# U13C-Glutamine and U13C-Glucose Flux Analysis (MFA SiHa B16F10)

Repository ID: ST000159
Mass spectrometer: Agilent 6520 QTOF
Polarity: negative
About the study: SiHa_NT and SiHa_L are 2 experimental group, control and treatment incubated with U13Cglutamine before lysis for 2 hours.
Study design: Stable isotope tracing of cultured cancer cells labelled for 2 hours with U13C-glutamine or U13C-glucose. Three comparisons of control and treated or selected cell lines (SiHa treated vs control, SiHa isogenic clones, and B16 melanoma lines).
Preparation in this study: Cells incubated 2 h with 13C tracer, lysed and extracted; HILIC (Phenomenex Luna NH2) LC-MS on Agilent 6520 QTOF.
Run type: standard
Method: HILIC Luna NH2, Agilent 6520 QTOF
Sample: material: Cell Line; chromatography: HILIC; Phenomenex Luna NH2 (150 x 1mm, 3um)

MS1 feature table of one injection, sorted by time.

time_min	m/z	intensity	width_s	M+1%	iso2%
9.92	339.036	1.1e3	66	-	-
9.92	288.069	1.0e3	44	-	-
9.93	261.060	1.0e3	10	-	-
9.95	339.126	1.5e3	4	-	-
9.95	382.169	9.9e2	46	-	-
9.95	272.090	9.2e2	15	-	-
9.97	249.042	1.9e3	7	-	-
9.97	497.315	1.9e3	15	-	-
9.98	497.312	1.9e3	25	38	-
10.02	289.058	1.4e3	12	-	-
10.02	1040.042	1.3e3	35	-	-
10.05	248.973	1.8e3	54	-	-
10.08	378.277	9.4e2	18	-	-
10.10	176.045	1.7e3	136	-	-
10.10	370.875	1.1e3	12	-	-
10.10	407.282	9.8e2	8	-	-
10.12	289.062	1.0e3	6	-	-
10.13	313.931	1.1e3	21	-	-
10.15	372.110	9.4e2	45	-	-
10.17	336.902	9.5e2	21	-	-
10.20	274.055	1.4e3	17	-	-
10.25	497.310	2.0e3	13	-	-
10.25	705.993	1.2e3	54	-	-
10.27	339.033	1.0e3	21	-	-
10.28	289.058	1.0e3	14	-	-
10.32	352.037	1.4e3	12	-	-
10.32	234.923	1.1e3	10	-	-
10.40	265.148	9.2e2	22	-	-
10.42	497.314	2.1e3	36	-	-
10.47	249.041	1.7e3	12	-	-
10.48	451.161	1.1e3	17	-	-
10.53	339.124	2.3e3	37	-	-
10.53	329.094	9.7e2	17	-	-
10.58	407.281	9.4e2	23	-	-
10.58	336.901	9.2e2	52	-	-
10.60	335.063	1.3e3	32	-	-
10.62	866.011	1.5e3	37	31	-
10.62	1040.043	1.0e3	54	-	-
10.62	289.064	1.0e3	18	-	-
10.63	304.062	1.0e3	38	-	-
